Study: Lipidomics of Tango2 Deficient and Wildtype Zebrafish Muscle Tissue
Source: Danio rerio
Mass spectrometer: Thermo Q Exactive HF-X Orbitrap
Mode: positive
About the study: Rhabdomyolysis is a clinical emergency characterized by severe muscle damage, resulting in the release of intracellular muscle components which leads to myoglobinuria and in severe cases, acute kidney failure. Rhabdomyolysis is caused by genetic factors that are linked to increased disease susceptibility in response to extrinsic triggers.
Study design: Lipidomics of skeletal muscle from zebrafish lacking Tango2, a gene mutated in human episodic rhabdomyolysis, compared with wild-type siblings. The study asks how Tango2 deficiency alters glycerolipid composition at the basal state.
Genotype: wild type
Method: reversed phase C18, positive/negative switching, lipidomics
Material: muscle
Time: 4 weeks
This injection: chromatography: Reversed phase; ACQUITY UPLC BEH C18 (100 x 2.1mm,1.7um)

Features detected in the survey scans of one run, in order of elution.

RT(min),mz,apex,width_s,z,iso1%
10.26,1553.0695,1.7e7,5,-,-
10.26,1524.0900,1.5e7,10,-,-
10.26,1587.2203,1.4e7,5,1,84
10.26,1491.0570,1.4e7,5,-,-
10.26,1511.1775,1.3e7,7,-,-
10.26,556.5306,1.2e7,7,-,-
10.26,1464.0450,1.1e7,5,1,97
10.26,1425.1349,1.1e7,5,1,60
10.26,390.2769,9.6e6,9,-,-
10.26,1487.1569,8.5e6,9,1,104
10.26,508.2827,6.0e6,6,-,-
10.26,1458.1953,4.8e6,5,-,-
10.26,980.2797,4.7e6,34,-,-
10.26,354.2792,4.3e6,13,-,-
10.26,690.5430,4.1e6,6,-,-
10.28,575.5037,6.0e7,9,1,49
10.28,752.6079,5.0e7,7,-,-
10.28,1499.1794,4.3e7,6,1,94
10.28,495.5269,2.3e7,6,1,36
10.28,531.5482,2.0e7,7,1,31
10.28,289.3232,1.1e7,7,-,-
10.28,727.5679,7.1e6,6,-,-
10.28,270.3063,7.0e6,6,-,-
10.28,800.5206,4.7e6,6,-,-
10.28,226.1356,3.4e6,31,-,-
10.28,405.3728,2.8e6,9,-,-
10.30,704.5564,3.9e7,6,1,37
10.30,1525.1961,2.7e7,6,-,-
10.30,682.5401,1.4e7,7,1,45
10.30,512.5312,1.3e7,6,-,-
10.30,665.5147,1.2e7,7,1,46
10.30,1451.1469,1.0e7,6,-,-
10.30,337.2737,9.5e6,15,-,-
10.30,431.1340,4.8e6,17,-,-
10.32,1584.1947,2.0e7,10,-,-
10.32,1502.1676,1.7e7,13,1,63
10.32,928.6435,7.7e6,5,1,62
10.32,1450.1258,6.1e6,7,-,-
10.32,1515.0597,4.9e6,10,-,-
10.32,506.4931,4.4e6,10,-,-
10.32,912.6474,4.1e6,6,-,-
10.34,962.6645,3.8e7,6,1,67
10.34,730.5746,3.7e7,7,1,48
10.34,1538.1135,2.8e7,6,1,106
10.34,1512.0971,2.6e7,6,1,89
10.34,1550.1152,2.1e7,10,1,91
10.34,818.5692,2.0e7,7,1,42
10.34,1464.1444,1.8e7,6,1,94
10.34,1490.1683,1.8e7,11,1,62
10.34,1508.0666,1.3e7,7,1,104
10.34,1476.1454,1.3e7,9,1,101
10.34,623.3861,1.1e7,5,-,-
10.34,677.5510,1.0e7,6,1,42
10.34,1438.1267,8.9e6,6,1,87
10.34,1525.0931,8.5e6,10,-,-
10.34,1598.1831,6.8e6,10,1,129
10.34,1482.0573,5.6e6,6,-,-
10.34,1463.1559,5.4e6,7,-,-
10.34,858.5258,4.2e6,15,-,-
10.36,776.5553,4.8e7,14,1,50
10.36,813.6175,3.9e7,7,-,-
10.36,756.5907,2.6e7,6,1,43
10.36,1516.0648,2.1e7,6,1,83
10.36,1514.1441,1.5e7,7,-,-
10.36,635.5400,1.5e7,7,1,54
10.36,1603.0718,1.5e7,5,1,59
10.36,1586.1793,1.5e7,7,-,-
10.36,788.5198,1.5e7,7,1,65
10.36,614.5225,1.3e7,6,-,-
10.36,800.5615,1.1e7,6,1,52
10.36,341.3050,8.6e6,7,-,-
10.36,737.5323,7.1e6,7,-,-
10.36,641.5153,5.9e6,9,-,-
10.36,589.4823,5.2e6,5,-,-
10.36,728.5653,5.1e6,10,-,-
10.36,606.5092,5.0e6,5,-,-
10.36,334.1273,4.3e6,20,-,-
10.36,658.5424,3.6e6,6,-,-
10.38,609.5247,4.5e7,6,1,44
10.38,904.6435,4.1e7,5,1,65
10.38,820.6224,3.8e7,6,1,55
10.38,1558.0792,3.2e7,5,1,95
10.38,1540.1790,2.8e7,9,1,84
10.38,850.6286,2.5e7,6,1,37
10.38,1567.1728,1.8e7,9,-,-
10.38,805.5948,1.4e7,15,-,-
10.38,1591.1810,1.2e7,10,-,-
10.38,1565.1597,1.1e7,11,-,-
10.38,1612.1976,1.1e7,7,1,74
10.38,313.2736,4.4e6,11,-,-
10.38,1486.1665,4.4e6,12,-,-
10.38,882.5997,4.1e6,12,-,-
10.38,824.5442,3.4e6,21,-,-
10.40,1552.1726,3.8e7,7,1,98
10.40,1578.1835,3.1e7,15,1,88
10.40,742.5749,1.8e7,10,1,39
10.40,1526.1578,1.5e7,5,1,72
10.40,826.6330,1.4e7,6,-,-
10.40,767.6075,9.6e6,6,-,-
10.40,1649.1998,9.3e6,7,1,84
10.40,536.5037,6.5e6,5,-,-
10.40,981.2803,5.3e6,21,-,-
10.40,1427.3930,4.5e6,25,-,-
10.42,1600.1318,5.1e7,6,1,90
10.42,1602.1831,5.1e7,6,1,88
10.42,1626.1509,3.7e7,6,1,108
10.42,1640.1984,3.7e7,9,1,114
10.42,1628.1984,3.6e7,9,1,97
10.42,629.5505,1.8e7,7,1,49
10.42,1611.1842,5.9e6,11,-,-
10.42,1203.3363,5.5e6,42,-,-
10.42,339.2894,4.9e6,7,-,-
10.42,814.5373,4.7e6,5,-,-
10.42,1500.4117,3.7e6,28,-,-
10.42,524.3712,3.3e6,5,-,-
10.44,1632.1977,5.2e7,9,1,107
10.44,1682.2121,7.8e6,9,-,-
10.44,930.6604,6.3e6,5,-,-
10.44,1666.2029,6.0e6,9,1,114
10.44,208.7749,5.2e6,5,-,-
10.44,641.5498,4.5e6,7,-,-
10.44,797.5096,4.0e6,5,-,-
10.46,856.5840,4.0e7,9,1,69
10.46,1566.1595,1.7e7,6,-,-
10.46,872.5595,1.2e7,9,1,64
10.46,1652.1998,1.1e7,6,1,102
10.49,1697.2298,3.4e7,10,1,66
10.49,1576.1336,2.4e7,7,1,82
10.49,866.6286,1.2e7,7,1,52
10.49,710.5610,9.9e6,5,-,-
10.49,1615.1591,5.7e6,6,-,-
10.49,1510.0923,5.4e6,11,-,-
10.49,780.6347,5.2e6,14,-,-
10.49,1599.1535,4.8e6,5,-,-
10.49,1205.3351,4.3e6,32,-,-
10.49,1350.3723,3.4e6,14,-,-
10.49,813.5463,3.1e6,13,-,-
10.51,1506.1540,3.7e7,14,1,80
10.51,886.6336,2.8e7,7,1,60
10.51,621.5251,1.7e7,7,1,52
10.51,1454.1031,1.0e7,5,-,-
10.51,1503.1138,1.0e7,7,-,-
10.51,583.5093,1.0e7,6,-,-
10.51,1473.1014,1.0e7,5,-,-
10.51,832.6237,9.1e6,11,-,-
10.51,569.5412,7.7e6,5,-,-
10.51,1477.1014,7.5e6,6,-,-
10.51,378.2769,7.0e6,9,-,-
10.51,668.6191,6.2e6,11,-,-
10.51,1685.2326,5.4e6,11,-,-
10.51,1278.3546,5.3e6,10,-,-
10.51,1548.1073,4.9e6,10,-,-
10.51,1425.3933,3.9e6,33,-,-
10.51,390.2768,2.9e6,6,-,-
10.53,613.5193,4.5e7,7,1,43
10.53,730.5384,2.3e7,7,1,47
10.53,719.6072,2.3e7,6,1,39
10.53,1480.1391,1.5e7,10,-,-
10.53,922.6536,1.5e7,5,1,46
10.53,704.5243,1.1e7,7,1,52
10.53,563.5033,1.1e7,7,1,34
10.53,364.2613,7.2e6,5,-,-
10.53,361.2738,6.8e6,9,-,-
10.53,884.6145,4.9e6,5,-,-
10.53,1352.3747,4.9e6,21,-,-
10.53,1500.0961,4.7e6,5,-,-
10.53,387.2896,4.6e6,11,-,-
10.53,1499.4139,4.0e6,23,-,-
10.53,963.9086,3.7e6,15,-,-
10.53,1132.3163,3.7e6,34,-,-
10.53,831.5732,3.4e6,9,-,-
10.55,836.5470,4.9e7,9,-,-
10.55,589.5197,2.2e7,6,1,43
10.55,1566.1803,1.5e7,6,1,90
10.55,591.5353,1.0e7,5,-,-
10.55,827.6659,6.7e6,5,-,-
10.55,839.5612,6.0e6,12,-,-
10.55,368.4253,4.1e6,5,-,-
10.55,1277.3580,3.4e6,17,-,-
10.55,1351.3752,3.3e6,22,-,-
10.55,1648.4451,3.3e6,9,-,-
10.55,1574.4313,3.2e6,11,-,-
10.57,327.0780,4.8e7,5,1,14
10.57,680.4802,4.7e7,5,1,46
10.57,383.1401,2.9e7,5,-,-
10.57,721.5080,2.5e7,5,-,-
10.57,429.3728,2.1e7,6,1,27
10.57,723.5093,1.6e7,5,-,-
10.57,685.4362,1.5e7,5,-,-
10.57,766.5801,1.2e7,4,-,-
10.57,242.2842,1.1e7,31,-,-
10.57,1600.1984,1.0e7,6,1,94
10.57,1662.2116,1.0e7,9,1,79
10.57,251.0468,9.8e6,5,-,-
10.57,414.8093,9.1e6,5,-,-
10.57,1626.2061,9.0e6,5,-,-
10.57,763.6324,8.9e6,5,-,-
10.57,337.2734,6.3e6,10,-,-
10.57,513.5370,6.2e6,5,-,-
10.57,667.6136,6.0e6,9,-,-
